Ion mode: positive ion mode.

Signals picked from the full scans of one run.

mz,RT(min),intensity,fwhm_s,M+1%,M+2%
363.106,3.14,7.6e1,3,-,-
117.091,3.15,1.0e2,3,-,-
342.170,3.15,9.1e1,3,-,-
379.069,3.15,7.8e1,3,-,-
163.097,3.15,5.8e1,2,-,-
265.084,3.15,4.5e1,3,-,-
347.129,3.15,7.0e1,3,-,-
349.106,3.15,6.4e1,3,-,-
456.143,3.15,5.4e1,3,-,-
459.209,3.18,4.4e1,4,-,-
413.142,3.20,1.1e2,2,-,-
130.010,3.22,4.3e1,7,-,-
422.105,3.23,5.7e1,3,-,-
102.016,3.24,4.2e1,4,-,-
209.091,3.24,3.7e1,3,-,-
158.003,3.26,9.6e1,61,-,-
434.160,3.26,5.3e1,4,-,-
128.951,3.27,6.2e1,27,-,-
186.959,3.29,5.6e1,7,-,-
130.967,3.31,8.8e1,62,-,-
950.041,3.33,9.1e1,3,-,-
503.991,3.33,6.9e1,5,-,-
873.103,3.33,4.6e1,4,-,-
871.091,3.34,1.2e2,4,-,-
1265.241,3.34,1.2e2,2,71,55
1310.284,3.34,1.1e2,4,-,-
368.100,3.34,8.8e1,4,-,-
189.049,3.34,6.5e1,3,-,-
951.057,3.34,6.3e1,4,-,-
351.104,3.34,5.9e1,3,-,-
998.104,3.34,5.7e1,3,-,-
665.043,3.34,4.4e1,3,-,-
821.168,3.34,4.1e1,3,-,-
849.167,3.34,4.1e1,3,-,-
623.175,3.35,1.1e2,3,-,-
185.123,3.35,1.1e2,3,-,-
401.099,3.35,8.8e1,4,-,-
543.222,3.35,8.4e1,2,-,-
946.227,3.35,8.3e1,2,-,-
131.070,3.35,8.3e1,4,-,-
996.098,3.35,6.8e1,3,-,-
259.126,3.35,6.4e1,4,-,-
916.136,3.35,5.6e1,5,55,56
138.127,3.35,5.3e1,3,-,-
174.036,3.35,5.0e1,4,-,-
745.111,3.35,4.7e1,3,-,-
1759.354,3.35,4.4e1,3,-,-
1319.154,3.35,4.4e1,3,-,-
576.209,3.35,4.3e1,2,-,-
548.037,3.36,1.3e2,4,26,32
897.123,3.36,8.8e1,3,61,44
239.049,3.36,8.1e1,4,-,-
754.089,3.36,4.1e1,3,-,-
467.069,3.37,8.2e1,5,-,-
735.201,3.37,5.7e1,3,-,-
504.981,3.37,8.4e1,4,-,-
367.092,3.37,5.6e1,6,-,-
391.088,3.37,5.2e1,6,-,-
139.037,3.42,6.0e1,3,-,-
354.000,3.42,1.1e2,2,-,-
404.155,3.42,9.8e1,2,-,-
409.111,3.42,3.7e1,2,-,-
440.036,3.43,1.1e2,3,32,-
125.024,3.43,4.2e1,3,-,-
235.069,3.45,3.9e1,3,-,-
148.080,3.46,3.8e1,4,-,-
369.115,3.48,1.3e2,7,22,-
381.173,3.48,5.5e1,2,-,-
310.148,3.49,1.0e2,4,-,-
310.144,3.50,8.5e1,4,-,-
457.114,3.52,5.8e1,7,-,-
186.957,3.53,6.0e1,10,-,-
457.108,3.53,5.8e1,4,21,-
367.169,3.54,5.0e1,3,-,-
344.226,3.59,6.2e1,2,-,-
277.164,3.62,1.3e2,3,-,-
539.129,3.62,9.9e1,2,-,-
130.009,3.63,5.7e1,23,-,-
141.959,3.65,7.1e1,22,-,-
219.103,3.68,4.3e1,3,-,-
125.022,3.69,7.8e1,3,-,-
130.967,3.70,7.8e1,64,-,-
154.984,3.70,3.9e1,4,-,-
353.136,3.72,6.5e1,3,-,-
409.032,3.74,1.3e2,3,-,-
176.057,3.74,7.0e1,3,-,-
372.113,3.74,5.1e1,4,-,-
422.138,3.75,1.1e2,4,-,-
368.079,3.75,6.2e1,5,-,-
105.071,3.75,7.0e1,3,-,-
210.063,3.75,5.9e1,5,-,-
479.991,3.75,4.6e1,4,-,-
385.057,3.75,4.4e1,3,-,-
1137.298,3.76,4.1e1,7,58,-
128.955,3.81,5.2e1,6,-,-
388.257,3.82,7.4e1,2,-,-
371.225,3.82,5.0e1,3,-,-
405.164,3.82,4.1e1,3,-,-
487.052,3.83,1.2e2,3,-,-
1059.244,3.83,1.2e2,2,-,-
233.085,3.83,1.1e2,4,-,-
828.172,3.83,8.1e1,3,-,-
773.236,3.83,7.9e1,3,-,-
448.048,3.83,7.6e1,2,-,-
209.072,3.83,6.8e1,3,-,-
378.025,3.83,5.7e1,3,-,-
325.112,3.83,5.6e1,3,-,-
328.028,3.83,5.6e1,3,-,-
174.971,3.83,5.5e1,4,-,-
993.258,3.83,4.2e1,3,73,-
534.227,3.83,3.8e1,3,-,-
175.038,3.84,1.1e2,3,15,-
482.054,3.84,5.2e1,3,-,-
538.317,3.85,4.6e1,3,-,-
470.157,3.86,6.2e1,2,-,-
452.151,3.86,5.9e1,3,-,-
423.079,3.87,1.2e2,3,-,-
479.077,3.87,8.9e1,3,-,-
383.123,3.87,7.9e1,4,-,-
381.111,3.87,6.0e1,4,-,-
437.077,3.87,4.4e1,2,-,-
403.120,3.87,3.9e1,9,-,-
452.036,3.88,1.2e2,4,47,-
431.110,3.88,7.7e1,4,-,-
535.000,3.88,7.5e1,4,-,-
219.059,3.88,5.5e1,3,-,-
531.987,3.88,5.2e1,3,-,-
177.078,3.88,4.8e1,4,-,-
415.111,3.88,4.5e1,4,-,-
141.962,3.90,6.6e1,4,-,-
355.178,3.92,8.9e1,3,-,-
209.154,3.92,4.2e1,3,-,-
308.127,3.94,4.9e1,4,-,-
741.222,3.96,5.9e1,5,-,-
325.111,3.96,3.7e1,4,-,-
411.081,3.97,1.3e2,4,-,-
790.271,3.97,8.2e1,3,-,-
386.118,3.97,1.3e2,3,-,-
224.069,3.97,1.0e2,3,-,-
320.020,3.97,4.5e1,4,-,-
175.040,3.97,4.4e1,4,-,-
409.111,3.98,1.3e2,4,-,-
449.108,3.98,7.4e1,3,37,-
338.010,3.98,6.5e1,4,-,-
341.135,3.98,5.6e1,4,-,-
626.212,3.98,5.0e1,3,-,-
530.214,3.99,9.6e1,3,-,-
538.190,4.00,1.3e2,2,32,-
209.148,4.00,4.4e1,3,-,-
225.148,4.01,1.2e2,3,-,-
189.128,4.01,8.3e1,2,-,-
418.239,4.01,8.0e1,2,20,-
409.176,4.01,6.9e1,3,-,-
815.331,4.01,6.2e1,4,-,-
1257.355,4.01,6.0e1,6,71,-
161.135,4.01,5.0e1,3,-,-
440.110,4.02,1.3e2,2,-,-
208.142,4.02,1.0e2,3,-,-
843.329,4.02,6.8e1,4,-,-
428.156,4.02,5.1e1,3,-,-
209.153,4.02,4.9e1,5,-,-
163.112,4.02,4.6e1,4,-,-
977.381,4.03,1.1e2,2,-,-
191.034,4.03,7.0e1,4,-,-
158.003,4.05,1.0e2,18,-,-
128.952,4.05,7.3e1,63,-,-
111.019,4.05,4.9e1,46,-,-
492.147,4.08,4.4e1,4,-,-
141.959,4.09,7.9e1,33,-,-
519.199,4.12,4.3e1,4,-,-
251.089,4.13,5.4e1,3,-,-
186.957,4.14,6.8e1,20,-,-
111.021,4.14,5.3e1,6,-,-
353.165,4.19,5.3e1,7,-,-
193.049,4.19,6.7e1,3,-,-
509.174,4.19,5.1e1,3,-,-
154.990,4.20,4.1e1,9,-,-
484.178,4.22,8.5e1,4,33,-
303.131,4.22,5.4e1,3,-,-
648.073,4.25,1.2e2,3,-,-
649.086,4.25,6.1e1,3,50,-
971.211,4.26,5.7e1,2,-,-
376.045,4.26,5.5e1,4,-,-
970.220,4.26,3.8e1,4,-,-
231.048,4.27,1.3e2,3,-,-
377.049,4.27,9.5e1,4,-,-
698.176,4.27,9.0e1,2,-,-
361.088,4.27,6.9e1,3,-,-
162.057,4.27,5.1e1,4,-,-
127.040,4.28,1.2e2,3,-,-
417.069,4.28,7.3e1,5,-,-
109.029,4.28,3.9e1,3,-,-
449.104,4.29,1.0e2,4,-,-
186.957,4.30,6.1e1,3,-,-
450.115,4.30,3.9e1,3,-,-
537.208,4.31,9.9e1,3,-,-
519.191,4.31,8.7e1,4,-,-
520.187,4.32,6.2e1,4,-,-
375.155,4.32,4.1e1,3,-,-
625.174,4.33,1.0e2,3,35,-
235.419,4.34,1.3e2,2,-,-
162.096,4.35,4.6e1,4,-,-
772.268,4.36,6.7e1,3,48,-
945.368,4.36,3.7e1,4,49,-
207.138,4.38,1.0e2,3,17,-
151.076,4.38,5.8e1,4,-,-
477.182,4.38,5.6e1,4,-,-
481.142,4.38,4.7e1,3,-,-
109.064,4.38,4.5e1,4,-,-
409.180,4.38,4.2e1,4,-,-
369.191,4.39,9.0e1,3,-,-
315.133,4.39,8.1e1,4,-,-
130.010,4.39,4.5e1,7,-,-
130.008,4.40,5.4e1,36,-,-
512.206,4.42,1.3e2,2,-,-
452.037,4.46,7.6e1,4,48,-
877.197,4.46,5.4e1,3,60,-
534.996,4.46,4.2e1,4,-,-
370.135,4.46,1.1e2,3,-,-
421.015,4.46,9.4e1,4,-,-
205.043,4.46,9.0e1,4,-,-
206.048,4.46,7.1e1,3,-,-
504.011,4.46,6.3e1,4,-,-
110.097,4.46,6.3e1,4,-,-
479.081,4.46,5.9e1,3,-,-
797.293,4.46,4.5e1,4,-,-
193.125,4.46,3.9e1,3,-,-
386.132,4.46,3.7e1,4,-,-
441.177,4.47,5.6e1,3,-,-
815.336,4.47,4.4e1,5,-,-
424.055,4.47,4.1e1,5,-,-
412.218,4.48,5.6e1,3,-,-
514.220,4.48,4.1e1,4,-,-
415.289,4.53,3.7e1,3,-,-
165.128,4.55,1.2e2,4,-,-
797.346,4.55,1.1e2,3,-,-
189.127,4.55,1.0e2,4,-,-
149.095,4.55,5.3e1,4,-,-
183.136,4.55,5.3e1,3,-,-
107.086,4.55,4.9e1,4,-,-
425.157,4.55,4.9e1,4,-,-
167.107,4.55,4.8e1,3,-,-
147.118,4.55,4.5e1,3,-,-
411.157,4.56,5.9e1,5,-,-
387.202,4.56,5.4e1,5,-,-
123.082,4.56,4.8e1,4,-,-
575.172,4.57,1.1e2,6,-,-
575.184,4.57,7.7e1,6,-,-
186.958,4.61,6.7e1,30,-,-
528.054,4.61,5.6e1,4,-,-
961.389,4.62,9.1e1,5,-,-
977.384,4.64,5.6e1,4,-,-
503.189,4.66,9.4e1,4,-,-
387.202,4.66,4.8e1,5,-,-
154.989,4.66,3.8e1,9,-,-
102.014,4.67,4.9e1,16,-,-
158.003,4.68,1.0e2,42,-,-
110.018,4.68,4.2e1,9,-,-
784.318,4.70,6.5e1,4,-,-
540.237,4.70,4.7e1,4,-,-
512.207,4.72,9.8e1,5,35,19
374.144,4.73,9.1e1,3,-,-
516.151,4.74,5.6e1,3,-,-
130.066,4.75,4.1e1,3,-,-
306.094,4.75,3.9e1,5,-,-
857.342,4.77,4.6e1,5,-,-
451.190,4.78,4.9e1,5,-,-
137.059,4.79,6.7e1,4,-,-
179.069,4.79,6.7e1,4,-,-
147.044,4.79,6.3e1,3,-,-
328.027,4.79,5.4e1,2,-,-
837.297,4.79,3.8e1,3,-,-
123.044,4.79,1.2e2,4,-,-
419.150,4.79,8.6e1,4,-,-
454.053,4.79,7.5e1,5,-,-
979.215,4.79,5.2e1,4,-,-
343.120,4.79,4.7e1,6,-,-
489.139,4.79,4.6e1,3,-,-
815.226,4.79,4.6e1,3,-,-
237.036,4.79,4.5e1,4,-,-
443.114,4.80,1.2e2,2,-,-
464.210,4.80,1.0e2,4,28,-
325.103,4.80,7.9e1,5,-,-
575.173,4.80,4.5e1,4,-,-
347.124,4.81,4.1e1,3,-,-
130.967,4.84,8.3e1,26,-,-
102.012,4.84,4.0e1,4,-,-
967.353,4.86,4.8e1,5,72,-
350.007,4.87,1.2e2,6,-,-
757.159,4.87,7.2e1,3,45,-
440.012,4.87,3.8e1,4,-,-
335.060,4.87,3.7e1,4,-,-
426.157,4.88,1.1e2,4,-,-
351.016,4.88,7.0e1,5,-,-
601.062,4.88,5.8e1,9,-,-
888.089,4.88,5.1e1,4,-,-
229.978,4.88,5.1e1,3,-,-
589.110,4.88,4.8e1,5,-,-
335.069,4.88,4.0e1,4,-,-
393.060,4.89,1.0e2,5,-,-
1399.237,4.89,9.3e1,3,-,-
706.125,4.89,8.9e1,4,-,-
695.145,4.89,8.5e1,5,-,-
696.169,4.89,8.1e1,4,-,-
413.014,4.89,7.4e1,6,-,-
1361.328,4.89,6.9e1,3,66,-
1228.165,4.89,6.6e1,4,54,-
871.186,4.89,6.0e1,3,-,-
1022.241,4.89,5.9e1,3,45,-
541.116,4.89,5.7e1,3,-,-
1005.220,4.89,5.0e1,3,-,-
661.145,4.89,4.7e1,4,-,-
231.061,4.89,4.4e1,3,-,-
743.079,4.89,3.7e1,2,-,-
209.078,4.90,1.3e2,6,-,-
1059.155,4.90,1.3e2,5,69,-
1073.162,4.90,1.3e2,4,-,-
665.134,4.90,1.1e2,5,-,-
503.118,4.90,1.1e2,4,-,-
369.095,4.90,1.1e2,4,-,-
1413.249,4.90,9.4e1,3,-,-
1020.240,4.90,8.8e1,3,-,-
619.072,4.90,8.6e1,5,-,-
547.134,4.90,8.6e1,4,-,-
1143.217,4.90,7.4e1,4,-,-
394.009,4.90,7.1e1,4,-,-
885.203,4.90,6.7e1,3,-,-
733.086,4.90,5.9e1,4,-,-
1043.219,4.90,5.8e1,3,-,-
700.638,4.90,5.7e1,4,-,-
1083.163,4.90,5.5e1,4,-,-
414.122,4.90,5.1e1,2,-,-
1401.257,4.90,4.9e1,3,-,-
1072.159,4.90,4.7e1,3,-,-
1036.250,4.90,4.6e1,3,-,-
1383.290,4.90,4.6e1,3,95,-
1070.166,4.90,4.6e1,3,-,-
356.075,4.90,4.5e1,8,-,-
1379.350,4.90,4.2e1,3,-,-
559.090,4.90,4.1e1,3,-,-
1003.211,4.90,3.8e1,3,-,-
878.157,4.90,3.7e1,3,-,-
331.115,4.90,1.1e2,5,-,-
531.109,4.90,1.1e2,4,39,-
809.323,4.90,8.8e1,4,-,-
327.066,4.90,6.2e1,9,-,-
731.139,4.90,5.3e1,3,-,-
1081.188,4.90,4.4e1,3,-,-
810.338,4.90,4.2e1,4,-,-
1089.153,4.90,3.8e1,4,-,-
667.144,4.90,3.8e1,3,-,-
331.119,4.91,1.1e2,8,-,-
575.169,4.91,5.0e1,5,-,-
412.006,4.92,6.7e1,6,-,-
825.318,4.92,6.3e1,5,-,-
229.977,4.92,6.0e1,9,-,-
335.157,4.92,5.9e1,6,-,-
825.309,4.93,5.0e1,7,-,-
251.185,4.94,5.3e1,7,-,-
212.095,4.94,4.4e1,4,-,-
365.044,4.95,1.3e2,12,-,-
132.048,4.95,9.8e1,4,-,-
561.157,4.95,6.7e1,5,-,-
860.135,4.95,5.6e1,4,-,-
765.292,4.95,4.3e1,3,-,-
186.959,4.95,4.0e1,3,-,-
889.083,4.96,9.8e1,3,-,-
892.103,4.96,4.9e1,5,-,-
393.076,4.96,9.2e1,3,-,-
739.089,4.97,1.3e2,4,-,-
733.093,4.97,1.3e2,4,-,-
342.088,4.97,1.1e2,4,-,-
209.074,4.97,1.0e2,5,-,-
731.129,4.97,9.6e1,6,-,-
529.032,4.97,8.0e1,4,-,-
355.064,4.97,7.1e1,5,-,-
700.183,4.97,5.7e1,4,-,-
207.291,4.97,5.1e1,4,-,-
364.064,4.97,5.1e1,4,-,-
839.160,4.97,4.7e1,3,-,-
372.128,4.98,9.3e1,6,-,-
732.096,4.98,7.1e1,3,-,-
518.141,4.98,6.5e1,5,-,-
743.073,4.98,4.6e1,3,69,-
1128.082,4.98,4.5e1,4,-,-
690.088,4.98,4.2e1,5,-,-
384.118,4.98,3.7e1,4,-,-
720.113,4.99,9.8e1,4,-,-
386.139,4.99,4.4e1,8,-,-
305.030,4.99,3.8e1,4,-,-
394.002,5.00,1.0e2,6,-,-
229.975,5.00,5.3e1,4,-,-
209.157,5.01,6.2e1,4,-,-
371.206,5.01,4.7e1,5,-,-
1181.297,5.01,3.7e1,4,-,-
538.228,5.05,6.5e1,4,33,-
718.270,5.05,5.1e1,4,-,-
130.967,5.06,8.0e1,19,-,-
182.189,5.07,8.5e1,5,-,-
355.118,5.07,5.2e1,7,-,-
